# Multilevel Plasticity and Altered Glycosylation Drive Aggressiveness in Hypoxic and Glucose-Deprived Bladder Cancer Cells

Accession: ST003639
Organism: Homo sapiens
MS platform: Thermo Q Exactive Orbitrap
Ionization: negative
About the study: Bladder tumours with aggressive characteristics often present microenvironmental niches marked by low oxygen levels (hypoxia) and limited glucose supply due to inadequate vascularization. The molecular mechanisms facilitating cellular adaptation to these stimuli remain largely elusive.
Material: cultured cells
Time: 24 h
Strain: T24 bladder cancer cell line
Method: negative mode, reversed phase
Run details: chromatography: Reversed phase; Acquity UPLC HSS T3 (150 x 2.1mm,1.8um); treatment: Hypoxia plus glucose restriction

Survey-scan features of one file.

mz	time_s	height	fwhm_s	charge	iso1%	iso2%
569.2490	326	1.9e5	8	-	-	-
202.9610	326	1.7e5	92	-	-	-
199.1701	326	1.7e5	12	-	-	-
267.8751	326	1.6e5	13	-	-	-
151.9041	326	1.6e5	266	-	-	-
124.8849	326	1.5e5	17	-	-	-
591.1564	326	1.5e5	7	-	-	-
92.9190	326	1.3e5	18	-	-	-
178.9043	326	1.3e5	213	-	-	-
698.1764	326	1.3e5	7	-	-	-
731.1450	326	1.3e5	7	-	-	-
680.1837	326	1.3e5	7	-	-	-
137.9094	326	1.1e5	253	-	-	-
184.9502	326	1.0e5	41	-	-	-
590.1515	326	9.7e4	7	-	-	-
178.9202	326	9.3e4	212	-	-	-
161.9330	326	9.2e4	80	-	-	-
576.1619	326	8.9e4	5	-	-	-
108.9878	326	8.6e4	8	-	-	-
187.9289	326	8.2e4	22	-	-	-
572.2444	328	3.4e5	8	-	-	-
574.1661	328	2.9e5	8	-	-	-
275.9069	328	2.8e5	271	-	-	-
730.1260	328	2.8e5	9	-	-	-
373.0975	328	2.8e5	16	-	-	-
652.1829	328	2.6e5	9	-	-	-
542.2281	328	2.3e5	8	-	-	-
556.1998	328	2.3e5	7	-	-	-
620.1701	328	2.2e5	8	-	-	-
238.8588	328	1.9e5	12	-	-	-
187.8446	328	1.7e5	9	-	-	-
582.2000	328	1.6e5	7	-	-	-
729.1288	328	1.5e5	8	-	-	-
174.9424	328	1.4e5	10	-	-	-
187.8742	328	1.4e5	13	-	-	-
154.9736	328	1.4e5	10	-	-	-
134.8744	328	1.3e5	33	-	-	-
168.8752	328	1.3e5	29	-	-	-
325.8345	328	1.3e5	242	-	-	-
151.8963	328	1.3e5	39	-	-	-
248.8877	328	1.3e5	68	-	-	-
240.8558	328	1.2e5	10	-	-	-
744.1864	328	1.1e5	7	-	-	-
296.9826	328	9.4e4	12	-	-	-
189.8721	328	8.9e4	7	-	-	-
169.9071	328	8.3e4	52	-	-	-
315.8054	328	6.9e4	41	-	-	-
141.9119	329	5.3e5	292	-	-	-
161.8753	329	4.1e5	390	-	-	-
230.9865	329	3.4e5	7	-	-	-
241.0570	329	3.2e5	7	-	-	-
484.2988	329	3.1e5	9	-	-	-
338.9854	329	3.0e5	7	-	-	-
145.8616	329	2.7e5	265	-	-	-
139.8721	329	2.4e5	166	-	-	-
383.9836	329	1.9e5	5	-	-	-
136.8715	329	1.7e5	151	-	-	-
340.9892	329	1.7e5	7	-	-	-
180.8619	329	8.1e4	25	-	-	-
189.8490	329	6.9e4	58	-	-	-
327.0349	330	6.0e5	5	-	-	-
405.0125	330	5.0e5	7	-	-	-
195.8944	330	3.9e5	275	-	-	-
329.0306	330	3.9e5	7	-	-	-
240.0589	330	3.8e5	7	-	-	-
373.9545	330	2.7e5	5	-	-	-
292.8979	330	2.4e5	16	-	-	-
423.9376	330	2.1e5	5	-	-	-
150.9204	330	1.1e5	168	-	-	-
121.9059	330	9.3e4	139	-	-	-
124.8904	331	3.8e5	357	-	-	-
357.9792	331	2.5e5	9	-	-	-
198.8899	331	2.4e5	382	-	-	-
179.9218	331	2.4e5	257	-	-	-
166.8914	331	2.1e5	276	-	-	-
176.9614	331	2.0e5	25	-	-	-
120.8980	331	9.6e4	307	-	-	-
283.8761	331	7.7e4	64	-	-	-
193.9108	331	7.6e4	11	-	-	-
119.9381	331	6.7e4	12	-	-	-
324.8472	333	1.0e5	47	-	-	-
341.8482	333	8.9e4	29	-	-	-
289.0389	333	7.6e4	7	-	-	-
273.0666	333	7.0e4	7	-	-	-
174.9624	334	1.0e5	64	-	-	-
149.9124	334	6.7e4	16	-	-	-
156.9388	335	8.9e4	22	-	-	-
240.8796	335	8.8e4	31	-	-	-
185.0818	335	7.8e4	24	-	-	-
296.8312	335	6.2e4	21	-	-	-
253.1452	337	3.5e5	8	-	-	-
214.8904	337	1.0e5	12	-	-	-
252.9041	337	9.5e4	43	-	-	-
384.8478	337	9.3e4	16	-	-	-
146.9442	337	7.5e4	79	-	-	-
341.8376	337	5.8e4	9	-	-	-
197.0203	338	2.1e5	8	-	-	-
255.1610	338	1.6e5	8	-	-	-
186.8560	338	1.6e5	68	-	-	-
254.9421	338	8.2e4	32	-	-	-
